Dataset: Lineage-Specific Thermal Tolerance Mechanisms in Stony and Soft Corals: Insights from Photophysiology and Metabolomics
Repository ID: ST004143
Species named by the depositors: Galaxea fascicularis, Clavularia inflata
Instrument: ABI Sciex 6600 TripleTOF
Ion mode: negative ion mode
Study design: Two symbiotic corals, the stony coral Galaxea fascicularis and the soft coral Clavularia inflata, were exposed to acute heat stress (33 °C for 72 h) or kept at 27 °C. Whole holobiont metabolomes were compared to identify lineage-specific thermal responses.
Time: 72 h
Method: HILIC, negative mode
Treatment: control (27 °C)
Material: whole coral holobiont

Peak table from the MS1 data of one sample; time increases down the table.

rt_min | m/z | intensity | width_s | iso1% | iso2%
1.57 | 868.584 | 5.6e3 | 20 | - | -
1.57 | 591.291 | 5.2e3 | 7 | - | -
1.57 | 845.497 | 4.9e3 | 5 | - | -
1.57 | 1059.544 | 4.8e3 | 15 | 59 | -
1.57 | 536.301 | 4.6e3 | 17 | - | -
1.57 | 387.248 | 4.5e3 | 5 | - | -
1.57 | 738.413 | 4.3e3 | 20 | - | -
1.57 | 608.300 | 4.3e3 | 9 | - | -
1.57 | 862.595 | 3.9e3 | 8 | - | -
1.57 | 539.281 | 3.7e3 | 4 | - | -
1.57 | 921.552 | 3.3e3 | 12 | - | -
1.57 | 541.260 | 3.2e3 | 15 | - | -
1.57 | 939.564 | 2.7e3 | 8 | - | -
1.57 | 763.530 | 2.2e3 | 9 | - | -
1.57 | 409.219 | 1.7e3 | 4 | - | -
1.57 | 63.993 | 1.6e3 | 3 | - | -
1.58 | 487.286 | 1.0e4 | 8 | 26 | -
1.58 | 871.589 | 8.0e3 | 8 | - | -
1.58 | 378.091 | 6.9e3 | 31 | - | -
1.58 | 637.277 | 3.8e3 | 7 | - | -
1.58 | 923.537 | 3.3e3 | 13 | - | -
1.58 | 142.050 | 2.9e3 | 25 | - | -
1.58 | 274.187 | 2.1e3 | 4 | - | -
1.58 | 430.203 | 2.0e3 | 5 | - | -
1.58 | 339.193 | 2.0e3 | 14 | - | -
1.58 | 679.360 | 2.0e3 | 4 | - | -
1.59 | 336.223 | 2.3e4 | 11 | - | -
1.59 | 122.975 | 7.5e3 | 52 | - | -
1.60 | 243.016 | 2.6e4 | 19 | - | -
1.60 | 283.065 | 1.0e4 | 16 | - | -
1.60 | 908.541 | 2.9e3 | 15 | - | -
1.60 | 973.551 | 2.6e3 | 5 | - | -
1.60 | 821.564 | 2.4e3 | 5 | - | -
1.60 | 482.256 | 1.9e3 | 9 | - | -
1.61 | 737.409 | 1.1e4 | 19 | - | -
1.61 | 267.097 | 8.1e3 | 25 | - | -
1.61 | 219.049 | 7.1e3 | 50 | - | -
1.61 | 938.566 | 6.9e3 | 22 | - | -
1.61 | 499.263 | 5.1e3 | 7 | 49 | 43
1.61 | 567.296 | 4.0e3 | 9 | - | -
1.61 | 598.270 | 4.0e3 | 11 | - | -
1.61 | 345.091 | 3.0e3 | 9 | - | -
1.61 | 144.038 | 2.8e3 | 42 | - | -
1.61 | 711.189 | 2.6e3 | 16 | - | -
1.61 | 887.622 | 2.1e3 | 5 | - | -
1.61 | 145.013 | 1.9e3 | 8 | - | -
1.62 | 485.271 | 2.5e4 | 7 | 27 | -
1.62 | 995.534 | 2.0e4 | 42 | - | -
1.62 | 463.288 | 1.8e4 | 9 | - | -
1.62 | 535.299 | 1.3e4 | 19 | - | -
1.62 | 523.306 | 1.3e4 | 9 | - | -
1.62 | 521.248 | 1.0e4 | 8 | - | -
1.62 | 589.280 | 7.8e3 | 9 | 39 | -
1.62 | 546.291 | 6.9e3 | 3 | - | -
1.62 | 277.058 | 3.2e3 | 9 | - | -
1.62 | 646.301 | 2.8e3 | 8 | - | -
1.62 | 254.017 | 2.7e3 | 7 | - | -
1.62 | 804.605 | 2.0e3 | 5 | - | -
1.63 | 392.141 | 1.4e4 | 19 | 23 | -
1.63 | 804.566 | 6.6e3 | 10 | - | -
1.63 | 483.260 | 4.4e3 | 15 | - | -
1.63 | 666.269 | 3.1e3 | 6 | - | -
1.63 | 242.083 | 2.8e3 | 8 | - | -
1.63 | 381.191 | 2.8e3 | 11 | - | -
1.63 | 543.274 | 2.6e3 | 6 | - | -
1.63 | 881.436 | 2.6e3 | 7 | - | -
1.63 | 301.100 | 2.5e3 | 7 | - | -
1.63 | 210.021 | 2.5e3 | 9 | - | -
1.63 | 126.001 | 2.5e3 | 9 | - | -
1.63 | 693.289 | 2.5e3 | 5 | - | -
1.63 | 229.036 | 2.3e3 | 5 | - | -
1.63 | 325.184 | 2.2e3 | 10 | - | -
1.63 | 380.200 | 1.9e3 | 5 | - | -
1.64 | 277.142 | 6.6e3 | 15 | - | -
1.64 | 907.537 | 6.0e3 | 36 | - | -
1.64 | 861.602 | 3.5e3 | 5 | - | -
1.64 | 774.528 | 3.3e3 | 17 | - | -
1.64 | 397.132 | 2.9e3 | 5 | - | -
1.65 | 394.223 | 2.2e4 | 40 | - | -
1.68 | 241.081 | 2.0e4 | 11 | - | -
1.68 | 378.192 | 1.5e4 | 29 | 33 | -
1.68 | 383.204 | 1.0e4 | 7 | - | -
1.68 | 623.338 | 8.8e3 | 8 | - | -
1.68 | 626.311 | 5.2e3 | 6 | - | -
1.68 | 564.320 | 3.8e3 | 8 | - | -
1.68 | 670.183 | 3.6e3 | 5 | - | -
1.68 | 304.077 | 2.6e3 | 7 | - | -
1.69 | 600.297 | 2.6e4 | 10 | - | -
1.69 | 228.032 | 1.8e4 | 21 | 12 | -
1.69 | 171.101 | 7.4e3 | 27 | - | -
1.69 | 869.626 | 3.5e3 | 6 | - | -
1.69 | 194.045 | 2.9e3 | 19 | - | -
1.69 | 296.080 | 2.7e3 | 10 | - | -
1.70 | 834.576 | 6.2e3 | 44 | - | -
1.70 | 295.153 | 4.5e3 | 16 | - | -
1.70 | 364.178 | 3.1e3 | 22 | - | -
1.70 | 396.239 | 2.7e3 | 4 | - | -
1.70 | 197.019 | 2.3e3 | 15 | - | -
1.71 | 699.353 | 1.5e4 | 21 | 44 | -
1.71 | 746.504 | 1.2e4 | 12 | 56 | -
